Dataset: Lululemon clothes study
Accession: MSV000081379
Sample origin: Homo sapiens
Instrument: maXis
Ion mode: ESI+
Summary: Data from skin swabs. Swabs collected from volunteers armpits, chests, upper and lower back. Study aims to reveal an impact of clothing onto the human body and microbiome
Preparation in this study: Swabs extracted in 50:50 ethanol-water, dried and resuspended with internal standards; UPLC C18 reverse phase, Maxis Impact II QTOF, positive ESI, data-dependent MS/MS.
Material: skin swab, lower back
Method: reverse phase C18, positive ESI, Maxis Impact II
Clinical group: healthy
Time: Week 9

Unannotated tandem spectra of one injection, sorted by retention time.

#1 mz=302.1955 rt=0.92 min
102.0915 [3689]; 123.0445 [2622]; 142.9431 [1558]; 145.0498 [1803]; 151.0449 [2788]; 157.0839 [2788]
165.0540 [2705]; 169.0870 [1476]; 197.0629 [2705]; 207.0349 [1721]; 216.1594 [1394]; 221.0648 [2213]
224.9936 [1721]; 234.0778 [1968]; 241.1287 [1311]; 259.1256 [2050]; 267.1563 [1311]; 283.1161 [1147]
302.1940 [10000]

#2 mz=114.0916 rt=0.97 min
114.0918 [10000]

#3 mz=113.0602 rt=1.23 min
85.0264 [10000]; 85.0649 [5263]; 113.0564 [6055]

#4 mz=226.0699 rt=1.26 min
115.0841 [3215]; 127.0578 [2024]; 127.1117 [3215]; 139.1091 [2144]; 151.0692 [2976]; 151.1133 [3571]
161.1021 [2144]; 167.0656 [3689]; 173.1384 [3215]; 190.0542 [1309]; 195.0642 [2738]; 207.1359 [2024]
209.1240 [2738]; 209.1504 [2262]; 210.0495 [2144]; 211.0811 [3811]; 226.0677 [10000]

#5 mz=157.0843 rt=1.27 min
88.9565 [1854]; 95.0879 [2742]; 109.0654 [1774]; 139.0744 [2097]; 157.0824 [10000]

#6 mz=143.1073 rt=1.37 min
85.0632 [1974]; 97.1017 [1710]; 98.1100 [2172]; 107.0533 [1842]; 107.0866 [1974]; 125.0588 [1578]
125.0952 [10000]; 126.0965 [526]; 127.0375 [1514]; 143.1046 [8813]

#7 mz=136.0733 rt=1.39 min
84.9549 [901]; 136.0740 [10000]

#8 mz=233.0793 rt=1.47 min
140.0665 [2097]; 151.0788 [2339]; 155.0678 [2097]; 169.0848 [2017]; 216.0478 [2097]; 217.1037 [2500]
218.2172 [484]; 233.0833 [10000]

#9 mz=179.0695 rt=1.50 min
107.0923 [6445]; 141.9701 [4667]; 142.0959 [5999]; 162.0790 [10000]

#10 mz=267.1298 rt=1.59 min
147.9738 [2162]; 183.0957 [1802]; 190.1003 [540]; 207.1038 [2974]; 209.0716 [1892]; 220.9081 [2612]
230.1881 [1802]; 235.9952 [2252]; 267.1317 [10000]

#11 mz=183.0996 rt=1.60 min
90.9505 [1111]; 99.9728 [920]; 123.0822 [766]; 141.9583 [804]; 142.0865 [804]; 143.9974 [1035]
147.0766 [920]; 149.9841 [1035]; 153.0556 [843]; 159.9362 [1035]; 159.9689 [2375]; 160.9628 [1111]
165.0935 [690]; 167.1095 [996]; 167.1456 [958]; 177.9763 [2261]; 183.0987 [10000]

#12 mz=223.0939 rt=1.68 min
99.0828 [5952]; 107.0861 [6665]; 139.0737 [6904]; 149.0832 [6431]; 154.0601 [5713]; 183.0933 [6191]
185.0007 [7383]; 192.0965 [10000]; 194.0723 [9048]; 197.1528 [5713]; 205.0771 [7383]; 207.1413 [6431]
223.0974 [4761]

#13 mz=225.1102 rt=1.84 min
97.9697 [1544]; 114.0882 [1382]; 142.1243 [2439]; 150.0474 [4309]; 180.0393 [2357]; 180.1088 [1788]
189.0994 [1788]; 189.1624 [2195]; 191.1286 [2032]; 197.1273 [1626]; 201.9715 [2683]; 207.0951 [3252]
209.1118 [4634]; 209.1464 [1626]; 219.1032 [2195]; 225.1099 [10000]

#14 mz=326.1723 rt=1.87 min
95.0630 [1954]; 127.0754 [1666]; 155.1072 [977]; 156.0811 [1666]; 166.0940 [1035]; 171.0609 [1954]
175.0692 [977]; 195.0748 [1149]; 204.1026 [747]; 213.1136 [1379]; 214.0857 [1379]; 229.0655 [862]
238.1969 [1035]; 240.1403 [1379]; 249.0192 [1494]; 253.1055 [977]; 264.1704 [1781]; 270.0907 [1897]
271.9923 [862]; 281.1527 [1724]; 282.1813 [1207]; 303.0926 [747]; 308.0883 [1609]; 308.1512 [977]
326.1736 [10000]

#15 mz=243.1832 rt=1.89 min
95.0858 [1909]; 102.0905 [6816]; 126.0940 [1818]; 128.1124 [2181]; 137.0891 [2455]; 141.9748 [2727]
145.0499 [2817]; 151.0713 [2000]; 161.0562 [1818]; 162.0738 [1909]; 163.0717 [2455]; 171.1417 [3274]
183.0987 [2455]; 184.1752 [1818]; 185.1129 [3364]; 186.1154 [2273]; 187.0920 [2637]; 193.1382 [2363]
194.0831 [2546]; 202.1065 [7729]; 203.0995 [2091]; 207.1238 [2000]; 209.1148 [2000]; 215.0863 [3000]
227.1076 [1818]; 233.0735 [2000]; 235.0936 [1909]; 243.1797 [10000]

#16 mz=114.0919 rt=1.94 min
97.0653 [784]; 114.0922 [10000]

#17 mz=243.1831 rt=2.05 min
86.0983 [978]; 95.0799 [870]; 99.0489 [652]; 101.0648 [734]; 102.0915 [8560]; 103.0929 [734]
123.0820 [707]; 123.1194 [2717]; 125.0896 [544]; 132.1033 [842]; 138.1449 [978]; 141.0720 [625]
141.1335 [924]; 147.0690 [652]; 151.0785 [870]; 157.9900 [734]; 163.0435 [761]; 183.0997 [1603]
191.1422 [924]; 198.1154 [707]; 206.0903 [652]; 207.1361 [1549]; 215.0190 [571]; 225.1190 [978]
225.1436 [842]; 227.0855 [707]; 231.0256 [544]; 243.1845 [10000]

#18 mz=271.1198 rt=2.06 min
134.1044 [1902]; 138.0910 [1718]; 156.0834 [1227]; 162.0584 [1533]; 162.1015 [1227]; 166.0631 [1288]
168.1715 [859]; 169.0663 [2822]; 178.0832 [1350]; 199.0808 [1656]; 205.0766 [1902]; 207.1408 [2025]
211.1122 [920]; 212.0792 [1411]; 212.0894 [2208]; 213.0814 [1472]; 226.0881 [1166]; 227.0894 [1595]
228.1169 [1595]; 229.0826 [1595]; 235.0964 [1963]; 237.1222 [1718]; 252.1462 [1227]; 253.1496 [1350]
255.1497 [1411]; 257.1194 [2086]; 259.0870 [1779]; 271.1192 [10000]

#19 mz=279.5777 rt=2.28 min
98.9777 [2288]; 113.0611 [2373]; 127.0351 [2457]; 140.9895 [2288]; 146.9775 [2119]; 153.0544 [2712]
157.0854 [2203]; 158.0478 [2373]; 159.0066 [3220]; 167.0271 [3389]; 184.0646 [2203]; 185.0784 [3645]
191.0352 [2203]; 193.0028 [2203]; 194.9999 [2795]; 196.9458 [2457]; 201.1292 [2712]; 203.1849 [2288]
208.0536 [3813]; 221.0729 [2966]; 226.1185 [2966]; 241.0363 [2627]; 244.0478 [2712]; 262.0353 [2203]
263.0915 [4153]; 265.0354 [2881]; 268.0723 [10000]; 277.0789 [9150]

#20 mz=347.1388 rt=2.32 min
129.0702 [2881]; 153.0558 [4575]; 166.0847 [2712]; 183.0835 [3135]; 185.0807 [10000]; 185.1498 [2795]
186.0904 [3306]; 202.0767 [3899]; 211.0772 [6523]; 212.0742 [2712]; 215.1037 [2542]; 223.0788 [2795]
224.9673 [2881]; 225.0539 [2542]; 235.0819 [2712]; 247.0814 [4915]; 247.1158 [2795]; 251.1054 [6016]
253.0789 [2542]; 253.0845 [3220]; 256.1504 [2542]; 258.0919 [3474]; 261.0887 [2795]; 269.1190 [3728]
271.1170 [2795]; 302.1631 [2712]; 311.1282 [5083]; 329.2057 [4067]

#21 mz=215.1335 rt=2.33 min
95.1249 [1982]; 98.0291 [1487]; 113.0295 [1036]; 113.0443 [901]; 123.0846 [1351]; 137.1010 [1442]
154.1245 [721]; 155.1072 [1351]; 156.1112 [991]; 157.0781 [1216]; 169.0771 [1847]; 181.0834 [1081]
181.1262 [991]; 199.0927 [1081]; 199.1461 [811]; 200.0999 [811]; 205.1001 [1171]; 212.1268 [991]
215.1367 [10000]

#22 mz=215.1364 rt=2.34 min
90.0342 [1177]; 95.0880 [6081]; 109.1113 [7454]; 114.0566 [5689]; 137.1034 [6275]; 139.0739 [4905]
151.0766 [3727]; 155.0630 [5689]; 155.1073 [4315]; 156.0814 [4117]; 157.0932 [5491]; 158.0356 [3137]
160.8267 [5297]; 169.0850 [10000]; 171.1057 [6081]; 179.1096 [5297]; 180.1360 [3727]; 181.0862 [4509]
187.1225 [6081]; 192.0830 [4315]; 195.9414 [3923]; 197.1139 [6275]; 198.1442 [3727]; 199.0928 [5689]

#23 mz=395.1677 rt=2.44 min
123.1199 [1875]; 140.0642 [2031]; 149.0444 [1875]; 155.0976 [2109]; 158.9958 [2031]; 163.0084 [1953]
165.0540 [1953]; 167.0719 [2266]; 180.1386 [2188]; 191.1053 [2500]; 202.1172 [2734]; 203.0801 [1797]
203.1085 [2578]; 209.0770 [10000]; 210.0822 [3125]; 211.0925 [1719]; 211.1157 [1797]; 216.0839 [1875]
217.1596 [2266]; 221.1632 [2656]; 233.1561 [2656]; 281.1400 [3125]; 285.1343 [2031]; 295.1613 [1875]
305.1110 [3281]; 322.1795 [1875]; 324.2059 [2266]; 395.1688 [2188]

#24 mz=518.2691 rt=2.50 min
227.0777 [2568]; 244.0726 [2844]; 244.1171 [10000]; 245.1365 [2661]; 251.0032 [2568]; 269.1129 [2477]
270.1269 [5415]; 272.0648 [2568]; 275.1546 [2661]; 277.1071 [2661]; 280.0721 [4221]; 284.1565 [2751]
291.1272 [2844]; 291.1578 [2844]; 292.0215 [2661]; 330.1019 [3027]; 348.1882 [3853]; 351.1412 [3120]
383.1057 [2568]; 410.1586 [4036]; 419.1122 [2751]; 437.6552 [2477]; 457.9238 [2477]; 458.2413 [9355]
478.0981 [2751]; 487.1015 [2935]; 507.5025 [2844]; 518.2693 [10000]

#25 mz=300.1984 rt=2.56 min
86.0596 [1682]; 94.0633 [1589]; 98.9737 [1495]; 102.0915 [10000]; 119.0875 [1729]; 123.1159 [5327]
126.0561 [1589]; 128.1058 [2571]; 131.0527 [1682]; 144.0659 [1495]; 145.0483 [2617]; 153.0926 [1963]
159.0651 [3271]; 160.0708 [1589]; 162.0663 [2430]; 171.1001 [1636]; 184.1700 [1776]; 193.1371 [5513]
202.1071 [8784]; 203.1132 [2617]; 207.1326 [1542]; 216.1223 [5703]; 217.1236 [2103]; 228.1220 [2336]
241.1538 [1823]; 249.0634 [1589]; 286.1638 [1729]; 300.1987 [9346]

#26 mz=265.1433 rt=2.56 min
102.0906 [7077]; 107.0675 [8781]; 131.0824 [7077]; 145.1028 [6101]; 146.0519 [3660]; 158.0679 [5609]
159.0885 [9515]; 169.0510 [3414]; 173.1013 [7077]; 181.1206 [6586]; 193.0858 [7077]; 194.0916 [7077]
203.0612 [10000]; 207.0839 [7805]; 210.1154 [3414]; 213.1254 [4879]; 217.0771 [5609]; 217.1153 [10000]
218.1200 [5367]; 218.1759 [6101]; 219.1359 [4636]; 220.1069 [7077]; 221.0800 [5855]; 225.1104 [5124]
241.0703 [4391]; 247.0876 [6586]; 247.1320 [5609]; 249.1479 [5855]

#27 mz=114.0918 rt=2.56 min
113.7928 [576]; 114.0917 [10000]; 114.1138 [468]

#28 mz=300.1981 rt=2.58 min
85.0685 [2213]; 95.0489 [2290]; 119.0960 [2443]; 123.1187 [3589]; 131.0480 [3435]; 149.0577 [5879]
159.0561 [2520]; 161.9951 [2749]; 163.0614 [2213]; 168.1384 [5342]; 169.0612 [2976]; 173.0917 [3359]
175.1139 [2367]; 176.0771 [2213]; 185.0572 [2520]; 186.1017 [2290]; 191.1032 [4504]; 193.1382 [4045]
199.1090 [2443]; 202.1043 [5342]; 202.1339 [2367]; 203.0685 [4199]; 231.1983 [2671]; 245.1168 [10000]
246.1228 [2749]; 263.1280 [3206]; 277.1233 [2825]; 284.1726 [2749]

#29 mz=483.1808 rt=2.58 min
133.0486 [540]; 135.1211 [649]; 149.0950 [504]; 160.0644 [576]; 169.0612 [576]; 193.0606 [649]
207.0836 [703]; 216.0950 [522]; 226.1062 [504]; 233.1526 [504]; 251.0975 [685]; 253.0420 [576]
268.1696 [486]; 269.0853 [486]; 275.0750 [522]; 281.1342 [685]; 283.1558 [1171]; 284.1555 [486]
291.0503 [504]; 291.0844 [612]; 303.1479 [612]; 319.0586 [558]; 342.1865 [594]; 367.1080 [829]
385.1191 [486]; 401.1336 [504]; 423.1846 [522]; 483.1844 [10000]

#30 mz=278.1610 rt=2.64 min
120.0630 [1945]; 120.0806 [10000]; 121.0820 [2314]; 124.0717 [1573]; 125.0942 [1759]; 136.0697 [2778]
149.0173 [2686]; 155.0800 [1945]; 160.9779 [2407]; 166.1505 [2964]; 186.0692 [2686]; 197.0770 [2871]
205.0654 [3333]; 207.1410 [3057]; 211.0777 [1945]; 211.1326 [2778]; 214.0304 [3425]; 224.1074 [1852]
231.0561 [2037]; 233.9286 [1945]; 243.1555 [2222]; 251.1166 [1759]; 257.0814 [1759]; 260.1687 [2686]
262.1060 [1945]; 267.0871 [2778]; 273.1102 [3240]; 278.1615 [4443]

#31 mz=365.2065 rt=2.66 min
105.0701 [1696]; 107.0883 [1813]; 113.0317 [1578]; 123.0449 [1578]; 133.0967 [2047]; 139.0527 [1637]
165.0490 [1637]; 181.0513 [2749]; 181.1277 [1871]; 191.0658 [1521]; 210.1129 [1578]; 213.1171 [1521]
233.1593 [1754]; 234.1255 [10000]; 234.1730 [1462]; 235.1241 [1754]; 239.0805 [1637]; 249.0608 [2164]
272.1409 [1930]; 280.1193 [2047]; 293.1190 [1696]; 307.1647 [1813]; 309.1317 [1696]; 322.1440 [1696]
346.0925 [1637]; 347.1962 [2749]; 363.1797 [1637]; 365.2087 [7661]

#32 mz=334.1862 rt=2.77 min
113.0624 [2554]; 127.0554 [1660]; 138.1289 [1021]; 139.1113 [851]; 140.1043 [1191]; 144.0900 [1107]
149.0587 [851]; 151.0373 [1234]; 156.1236 [1107]; 156.1435 [894]; 165.0770 [894]; 170.0444 [851]
181.0565 [894]; 182.0547 [1660]; 198.1356 [936]; 221.1631 [1064]; 232.1415 [936]; 235.0605 [1021]
256.1216 [1191]; 258.1110 [1021]; 265.1362 [1064]; 269.1397 [1064]; 283.1805 [809]; 297.1249 [1149]
314.1658 [1234]; 317.1733 [894]; 319.1768 [1447]; 334.1851 [10000]

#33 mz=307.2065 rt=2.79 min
84.0798 [4058]; 102.0936 [7681]; 109.0676 [4348]; 117.0902 [3767]; 121.0385 [3333]; 121.0626 [4058]
123.0979 [3333]; 129.0318 [4348]; 139.0480 [7534]; 157.1032 [3333]; 158.1057 [4058]; 163.1205 [3623]
174.9643 [4204]; 176.1306 [3333]; 193.1360 [4639]; 202.1089 [10000]; 203.0490 [4204]; 207.1043 [4058]
211.1332 [3767]; 215.1483 [3479]; 243.9611 [3623]; 253.1411 [3914]; 258.1112 [3623]; 265.1446 [3767]
271.1923 [3623]; 278.1230 [4204]; 289.1265 [4058]; 307.2067 [5220]

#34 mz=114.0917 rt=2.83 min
96.0731 [1345]; 114.0915 [10000]

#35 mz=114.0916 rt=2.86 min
113.0544 [862]; 113.4168 [1000]; 113.8754 [1069]; 114.0909 [10000]; 114.4925 [345]

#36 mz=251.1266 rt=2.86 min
91.0533 [1064]; 107.0796 [1595]; 123.1172 [1329]; 135.0770 [1277]; 135.1024 [1223]; 151.1126 [1383]
160.0869 [1649]; 166.8388 [638]; 167.1065 [798]; 169.0790 [1223]; 172.0779 [692]; 173.0590 [1277]
193.0880 [851]; 193.1212 [1489]; 196.0520 [851]; 210.1466 [1117]; 218.0812 [1649]; 229.1103 [1968]
232.0981 [1223]; 233.0775 [1383]; 233.1539 [1755]; 234.9527 [532]; 235.0626 [1170]; 235.1298 [1117]
251.1234 [10000]

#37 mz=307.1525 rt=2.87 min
115.1092 [1237]; 127.1111 [1559]; 129.1217 [968]; 143.1086 [1990]; 155.0127 [1559]; 169.0920 [1344]
176.0848 [1720]; 191.0925 [1022]; 193.0216 [1237]; 193.1378 [1398]; 219.0321 [1666]; 227.0261 [1237]
240.0719 [1720]; 264.1633 [1344]; 265.0347 [1075]; 265.1579 [968]; 267.0941 [1398]; 285.0726 [1290]
286.1664 [1183]; 287.1310 [1666]; 289.0608 [1129]; 289.1303 [1882]; 291.1231 [968]; 291.1876 [1290]
292.1127 [968]; 295.0643 [2258]; 299.1594 [1720]; 307.1484 [10000]

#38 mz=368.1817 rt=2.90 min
99.0430 [2537]; 116.0685 [2537]; 164.0802 [1865]; 186.9884 [1940]; 187.1492 [1567]; 197.0938 [1940]
209.1530 [5522]; 218.1374 [3730]; 219.1357 [2015]; 236.0992 [2239]; 236.1411 [2611]; 250.1297 [1790]
267.0034 [2462]; 267.1629 [1641]; 269.1718 [1716]; 289.1493 [1865]; 291.1643 [2314]; 294.9964 [1790]
306.1408 [1641]; 308.2071 [2314]; 311.0771 [1790]; 311.1104 [10000]; 319.1618 [2015]; 349.1733 [2985]
351.2209 [3657]; 366.0627 [1641]; 366.1656 [2164]; 368.1869 [5745]

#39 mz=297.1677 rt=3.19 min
107.0489 [3674]; 123.0843 [2478]; 139.0311 [1709]; 156.1431 [2222]; 159.1210 [2563]; 173.1431 [2734]
175.1140 [2307]; 177.0934 [2051]; 181.0454 [1965]; 186.0854 [2307]; 201.1318 [1965]; 202.0337 [2307]
203.2584 [1965]; 205.1566 [2478]; 209.0427 [2222]; 209.1348 [2478]; 216.7894 [2051]; 221.0767 [2393]
232.1319 [2136]; 237.1315 [1794]; 239.0951 [1794]; 262.1349 [2734]; 263.0611 [2478]; 279.1602 [2393]
281.1741 [2051]; 286.0927 [2649]; 295.1468 [1794]; 297.1682 [10000]

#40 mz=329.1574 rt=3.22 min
95.1013 [1570]; 99.0390 [1116]; 109.0651 [1116]; 115.0409 [1405]; 149.0610 [1281]; 161.9925 [1198]
172.9963 [1447]; 175.1086 [1157]; 177.1066 [1281]; 183.0794 [1447]; 184.1048 [1405]; 253.0895 [2893]
263.1708 [1157]; 267.1172 [1447]; 275.1126 [1198]; 277.1995 [1777]; 281.1692 [1157]; 293.1453 [1281]
293.1781 [1198]; 295.1873 [1859]; 304.1022 [1488]; 311.0804 [1157]; 311.1331 [1528]; 312.1913 [1488]
319.1332 [1198]; 326.1190 [1405]; 327.1412 [1281]; 329.1555 [10000]

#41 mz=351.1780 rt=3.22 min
107.0510 [1016]; 121.1016 [1179]; 124.1115 [935]; 126.1029 [1219]; 153.0874 [1504]; 194.1190 [1057]
195.1136 [1097]; 198.0650 [935]; 207.0835 [1016]; 223.1096 [1626]; 223.1364 [854]; 236.1297 [1382]
239.0335 [1057]; 239.1720 [1342]; 247.0650 [975]; 261.0976 [854]; 267.0842 [1464]; 267.0935 [1260]
267.1562 [1057]; 279.0461 [975]; 293.1418 [1016]; 293.1689 [854]; 307.1834 [1016]; 315.2000 [1057]
335.1791 [1504]; 342.1717 [1016]; 349.1565 [1016]; 351.1798 [10000]

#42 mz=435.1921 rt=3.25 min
95.0605 [804]; 107.0302 [685]; 107.0508 [2529]; 133.0631 [1442]; 139.0529 [1466]; 167.1066 [828]
173.0617 [638]; 190.1221 [733]; 202.1469 [662]; 211.0716 [662]; 243.1273 [638]; 249.1572 [804]
253.0767 [662]; 258.1039 [662]; 259.0934 [685]; 263.0932 [685]; 278.1286 [945]; 281.1090 [756]
284.2396 [685]; 285.1065 [638]; 310.1643 [638]; 332.1742 [733]; 355.0061 [662]; 402.2550 [685]
417.1547 [945]; 417.2504 [804]; 419.2319 [662]; 435.1892 [10000]

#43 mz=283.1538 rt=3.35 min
97.0672 [8406]; 105.0434 [6135]; 107.8645 [7951]; 109.0653 [7501]; 143.0710 [4772]; 144.0899 [6818]
145.0357 [4317]; 163.1202 [9089]; 167.1301 [6135]; 171.0663 [6363]; 181.0560 [3637]; 184.0376 [5680]
187.1113 [5908]; 193.0803 [6363]; 195.1001 [6135]; 218.0877 [3409]; 238.1450 [5908]; 239.0709 [7046]
243.0968 [5452]; 247.1344 [5908]; 249.1107 [7046]; 249.1547 [10000]; 249.1798 [7046]; 250.1521 [3182]
264.0767 [4317]; 265.1133 [4772]; 265.1476 [6818]; 266.1454 [5228]

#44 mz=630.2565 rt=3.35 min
111.0459 [1804]; 140.0514 [1598]; 153.0902 [1547]; 165.0897 [1547]; 169.1029 [1753]; 181.0517 [10000]
181.0805 [2319]; 193.0803 [1547]; 209.0707 [1907]; 235.1299 [1547]; 247.1094 [1649]; 251.1200 [1907]
253.1471 [1959]; 268.0815 [1753]; 271.1589 [1495]; 275.1086 [1700]; 277.0675 [1753]; 289.1812 [1495]
295.0583 [1907]; 308.1551 [1495]; 313.0864 [1495]; 337.0966 [1495]; 343.1022 [5361]; 343.1345 [1855]
393.2285 [2062]; 466.2202 [2166]; 474.3046 [1598]; 551.6910 [1649]

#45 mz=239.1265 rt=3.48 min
84.8794 [551]; 95.0120 [1101]; 119.0895 [2477]; 125.0963 [2018]; 128.0808 [1835]; 135.1235 [2385]
174.0982 [2935]; 180.1408 [1376]; 181.1177 [2477]; 190.1030 [1652]; 192.1376 [2661]; 193.0852 [10000]
194.1302 [3027]; 222.1521 [2477]; 223.0889 [2661]; 239.1259 [4221]

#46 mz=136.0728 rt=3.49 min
116.0557 [6304]; 122.0172 [10000]; 136.0754 [9131]

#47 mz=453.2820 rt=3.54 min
121.1587 [2795]; 137.0611 [2795]; 159.1135 [2288]; 165.0894 [2457]; 167.1145 [2542]; 175.0771 [2627]
209.1187 [3135]; 237.1069 [2795]; 240.1402 [2627]; 247.0840 [3645]; 249.1166 [2627]; 249.1519 [2457]
251.1449 [4153]; 283.0793 [2542]; 283.1095 [2542]; 297.1552 [2795]; 301.1092 [2373]; 312.1423 [2627]
323.1482 [2373]; 335.1574 [2457]; 336.1571 [2542]; 391.2283 [2457]; 393.1568 [2457]; 393.2213 [3052]
451.2003 [4067]; 451.2354 [10000]; 451.2655 [7964]; 453.2756 [5591]

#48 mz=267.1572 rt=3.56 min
84.0194 [2661]; 99.0292 [2844]; 110.0303 [3486]; 123.0424 [2111]; 127.0777 [2111]; 146.1001 [2477]
151.0788 [3669]; 152.1086 [3027]; 162.0993 [2202]; 163.0795 [2202]; 167.1996 [1284]; 171.0845 [2111]
173.0778 [1284]; 173.1249 [2477]; 173.1642 [2202]; 193.0913 [3027]; 205.1740 [2018]; 209.1121 [2202]
210.1212 [2111]; 213.1313 [1376]; 229.0808 [2111]; 233.1558 [2111]; 249.1501 [3669]; 250.0417 [3027]
250.1487 [1652]; 251.0853 [1467]; 262.9000 [2294]; 267.1549 [10000]

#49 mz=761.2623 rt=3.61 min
133.0668 [1765]; 140.0430 [2000]; 163.0695 [2177]; 167.0299 [2471]; 167.0683 [2000]; 181.0491 [10000]
190.0403 [1765]; 190.0623 [1882]; 199.0589 [4883]; 205.0876 [1941]; 228.1296 [1765]; 245.0446 [1882]
247.0967 [2825]; 265.1071 [4058]; 283.2006 [1941]; 325.0945 [1941]; 343.0995 [4353]; 344.1100 [2294]
371.1525 [1882]; 398.1726 [2059]; 401.1591 [2942]; 401.1876 [2000]; 415.2729 [1824]; 423.2394 [1941]
435.1970 [1824]; 439.6786 [1824]; 533.1674 [1824]; 647.8445 [2235]

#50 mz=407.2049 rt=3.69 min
107.0880 [1478]; 139.1157 [1379]; 147.0812 [1281]; 165.0971 [1527]; 167.0655 [1871]; 177.0616 [1331]
177.1066 [1527]; 179.1079 [1281]; 185.0275 [1379]; 191.0680 [1379]; 197.1217 [1331]; 204.8772 [1331]
207.1008 [1331]; 207.1452 [1527]; 251.1267 [10000]; 266.1515 [1428]; 293.1425 [1921]; 293.2033 [1331]
298.1240 [1379]; 347.2520 [1331]; 387.1855 [1921]; 391.1731 [1331]; 391.3582 [1675]; 396.7107 [1675]
405.1898 [1379]; 405.2232 [3547]; 405.2967 [1478]; 407.2007 [6650]

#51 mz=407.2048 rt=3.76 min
123.0425 [1245]; 123.0580 [1644]; 125.0587 [1067]; 125.0921 [1022]; 179.1402 [1555]; 180.1439 [1200]
191.1014 [1289]; 209.1209 [1378]; 217.1536 [1067]; 221.1171 [1200]; 229.1171 [1333]; 233.1165 [1245]
237.1075 [1555]; 237.1473 [1067]; 253.0869 [1155]; 284.1161 [1511]; 291.1349 [1289]; 305.1576 [1956]
309.1804 [1466]; 345.1407 [1155]; 350.1385 [1378]; 359.1692 [1111]; 379.1211 [1466]; 389.1983 [1733]
390.2118 [1422]; 404.9046 [1866]; 405.1955 [1689]; 407.2042 [10000]
